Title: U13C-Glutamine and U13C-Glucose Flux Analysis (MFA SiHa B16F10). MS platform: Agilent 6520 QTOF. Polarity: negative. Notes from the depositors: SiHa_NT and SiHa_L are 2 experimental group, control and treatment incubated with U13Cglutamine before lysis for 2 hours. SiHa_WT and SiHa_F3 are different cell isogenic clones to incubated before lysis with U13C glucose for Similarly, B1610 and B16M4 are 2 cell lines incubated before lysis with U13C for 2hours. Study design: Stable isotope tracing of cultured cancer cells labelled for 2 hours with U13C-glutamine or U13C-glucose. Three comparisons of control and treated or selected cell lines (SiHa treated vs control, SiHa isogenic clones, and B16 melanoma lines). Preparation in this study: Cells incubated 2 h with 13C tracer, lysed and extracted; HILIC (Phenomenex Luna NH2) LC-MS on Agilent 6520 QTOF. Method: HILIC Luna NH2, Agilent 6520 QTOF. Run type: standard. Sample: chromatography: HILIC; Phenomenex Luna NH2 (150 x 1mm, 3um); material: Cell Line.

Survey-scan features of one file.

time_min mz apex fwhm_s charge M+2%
8.59 279.163 1.1e3 29 - -
8.59 356.998 1.1e3 19 - -
8.59 294.182 1.1e3 10 - -
8.60 256.960 2.1e3 32 - -
8.60 481.301 1.5e3 21 - -
8.60 258.076 1.5e3 27 - -
8.60 537.299 1.3e3 23 - -
8.60 551.312 1.1e3 14 - -
8.60 309.994 1.1e3 12 - -
8.60 293.044 1.0e3 16 - -
8.60 541.317 9.6e2 11 - -
8.62 585.337 1.3e3 26 - -
8.62 482.962 9.7e2 25 - -
8.64 958.977 2.1e3 200 - -
8.64 727.999 1.6e3 106 - -
8.64 414.826 1.5e3 50 - -
8.64 120.039 1.3e3 71 - -
8.64 491.805 1.2e3 22 - -
8.64 378.274 1.1e3 72 - -
8.64 468.250 1.0e3 8 - -
8.64 969.012 9.8e2 56 - -
8.64 1002.928 9.6e2 117 - -
8.65 509.318 1.5e3 62 - -
8.65 572.242 1.0e3 8 - -
8.67 396.868 1.8e3 61 - -
8.67 422.992 1.7e3 65 - -
8.67 581.367 1.7e3 5 - -
8.67 523.318 1.6e3 12 - -
8.67 414.829 1.5e3 7 - -
8.67 325.018 1.3e3 10 - -
8.67 510.304 9.6e2 23 - -
8.69 496.316 1.6e3 16 - -
8.69 489.281 1.1e3 12 - -
8.69 529.287 1.0e3 9 - -
8.69 451.163 1.0e3 34 - -
8.70 455.266 1.6e3 11 - -
8.70 492.802 1.3e3 53 - -
8.70 256.088 1.1e3 12 - -
8.70 527.304 1.1e3 14 - -
8.70 235.108 1.1e3 8 - -
8.70 334.940 9.5e2 55 - -
8.72 289.065 1.6e3 12 - -
8.72 337.202 1.0e3 12 - -
8.72 479.283 9.9e2 7 - -
8.72 322.869 9.8e2 47 - -
8.72 234.081 9.8e2 32 - -
8.74 299.130 1.4e3 37 - -
8.74 421.227 1.3e3 19 - -
8.74 331.852 1.1e3 72 - -
8.74 405.982 1.1e3 36 - -
8.74 528.290 1.1e3 14 - -
8.75 450.317 1.4e3 11 - -
8.75 220.066 1.1e3 30 - -
8.75 543.306 9.6e2 19 - -
8.77 428.255 2.2e3 186 - -
8.77 525.303 1.9e3 33 - -
8.77 396.863 1.6e3 7 - -
8.77 211.066 1.5e3 5 - -
8.77 539.314 1.4e3 34 - -
8.77 324.010 1.1e3 45 - -
8.79 307.190 1.4e3 24 - -
8.79 588.267 1.1e3 14 - -
8.79 331.249 1.1e3 58 - -
8.80 480.286 2.5e3 423 - -
8.80 351.221 2.0e3 42 - -
8.80 481.295 1.8e3 26 - -
8.80 565.318 1.5e3 46 - -
8.80 381.834 1.4e3 8 - -
8.80 515.321 1.3e3 18 - -
8.80 617.350 1.0e3 9 - -
8.82 297.154 2.2e3 104 - -
8.82 546.231 2.0e3 63 - -
8.82 450.308 1.3e3 14 - -
8.82 551.322 1.2e3 10 - -
8.82 573.233 1.1e3 25 - -
8.82 323.867 9.7e2 31 - -
8.84 313.989 2.4e3 88 - -
8.84 493.312 1.6e3 119 - -
8.84 458.235 1.2e3 14 - -
8.84 228.161 9.5e2 17 - -
8.84 582.363 9.4e2 22 - -
8.85 623.205 2.2e3 28 1 -
8.85 470.263 1.4e3 46 - -
8.87 291.103 1.5e3 27 - -
8.87 585.343 1.3e3 21 - -
8.87 512.295 1.3e3 31 - -
8.87 466.299 1.1e3 23 - -
8.87 258.927 1.0e3 9 - -
8.87 486.260 9.9e2 24 - -
8.89 473.296 1.6e3 6 - -
8.89 570.225 1.3e3 68 - -
8.90 130.967 2.2e3 8 - -
8.90 458.228 1.1e3 9 - -
8.90 405.979 9.3e2 12 - -
8.92 214.914 1.7e3 15 - -
8.92 345.086 1.5e3 5 - -
8.92 321.207 1.4e3 18 - -
8.92 526.320 1.3e3 14 - -
8.92 527.297 1.0e3 6 - -
8.92 583.336 9.9e2 11 - -
8.92 479.278 9.9e2 13 - -
8.94 313.987 2.1e3 23 - -
8.94 581.363 1.6e3 89 - -
8.94 572.246 1.2e3 27 - -
8.94 585.332 1.1e3 32 - -
8.94 529.299 9.9e2 24 - -
8.95 311.170 1.9e3 58 - -
8.95 425.283 1.3e3 11 - -
8.95 554.216 1.1e3 37 - -
8.97 493.306 1.4e3 20 - -
8.97 998.020 1.0e3 163 - -
8.97 567.299 9.9e2 9 - -
8.97 265.293 9.6e2 11 - -
8.99 332.001 1.4e3 32 - -
8.99 345.082 1.4e3 4 - -
8.99 294.100 1.2e3 29 - -
9.00 435.278 1.4e3 54 - -
9.00 289.064 1.4e3 9 - -
9.00 429.222 1.3e3 7 - -
9.00 528.203 9.7e2 10 - -
9.00 557.225 9.4e2 10 - -
9.02 441.802 1.3e3 37 - -
9.02 470.258 1.0e3 6 - -
9.02 588.257 1.0e3 13 - -
9.02 600.237 9.7e2 28 - -
9.04 511.289 2.4e3 219 - -
9.04 450.313 1.7e3 70 - -
9.04 631.216 1.1e3 12 - -
9.04 484.296 1.1e3 23 - -
9.04 652.188 9.5e2 5 - -
9.05 540.349 1.9e3 104 - -
9.05 433.294 1.4e3 24 - -
9.05 541.327 1.0e3 12 - -
9.05 373.052 1.0e3 18 - -
9.05 311.219 9.8e2 5 - -
9.07 331.998 1.1e3 11 - -
9.07 258.918 1.0e3 9 - -
9.09 334.144 1.1e3 17 - -
9.09 588.261 1.0e3 9 - -
9.10 379.255 2.1e3 44 - -
9.10 429.197 1.5e3 6 - -
9.10 515.314 1.1e3 10 - -
9.10 351.095 1.0e3 15 - -
9.12 539.323 1.2e3 8 - -
9.12 345.087 1.2e3 6 - -
9.12 401.930 1.0e3 82 - -
9.12 484.288 9.7e2 9 - -
9.12 301.101 9.5e2 30 - -
9.14 309.178 1.8e3 46 - -
9.14 258.076 1.2e3 20 - -
9.14 381.236 1.1e3 15 - -
9.14 327.212 9.4e2 9 - -
9.14 294.103 9.4e2 36 - -
9.15 485.260 2.4e3 71 1 -
9.15 408.283 2.1e3 55 - -
9.15 526.312 1.1e3 20 - -
9.15 527.297 1.0e3 11 - -
9.17 309.995 1.3e3 33 - -
9.17 575.278 1.0e3 10 - -
9.17 272.091 9.4e2 15 - -
9.19 297.156 2.1e3 36 - -
9.19 339.191 1.7e3 36 - -
9.19 316.927 1.7e3 83 - -
9.19 411.229 1.4e3 47 - -
9.19 509.327 1.4e3 10 - -
9.19 683.172 1.3e3 18 - -
9.19 382.165 1.2e3 26 - -
9.19 334.148 1.2e3 5 - -
9.19 322.867 1.0e3 24 - -
9.20 537.293 1.2e3 12 - -
9.20 631.225 1.0e3 15 - -
9.20 551.322 9.7e2 11 - -
9.20 356.998 9.6e2 29 - -
9.22 515.324 1.4e3 8 - -
9.22 458.235 1.1e3 30 - -
9.22 250.079 1.1e3 14 - -
9.22 439.112 1.1e3 9 - -
9.22 463.290 1.0e3 22 - -
9.22 421.235 9.7e2 8 - -
9.22 293.045 9.7e2 27 - -
9.24 414.827 1.5e3 33 - -
9.24 470.264 1.2e3 51 - -
9.24 482.282 1.2e3 22 - -
9.24 583.342 1.1e3 9 - -
9.24 353.140 1.0e3 18 - -
9.25 547.228 1.2e3 25 - -
9.25 389.982 9.8e2 15 - -
9.25 196.994 9.7e2 45 - -
9.27 425.284 1.5e3 9 - -
9.27 1016.000 1.4e3 76 - -
9.27 474.844 1.3e3 110 - -
9.27 634.183 1.0e3 9 - -
9.29 521.310 1.0e3 20 - -
9.29 591.324 9.5e2 9 - -
9.30 413.827 1.9e3 80 - -
9.30 331.998 1.2e3 11 - -
9.30 451.934 1.1e3 7 - -
9.30 553.299 1.1e3 6 - -
9.30 268.085 9.8e2 24 - -
9.30 466.295 9.7e2 7 - -
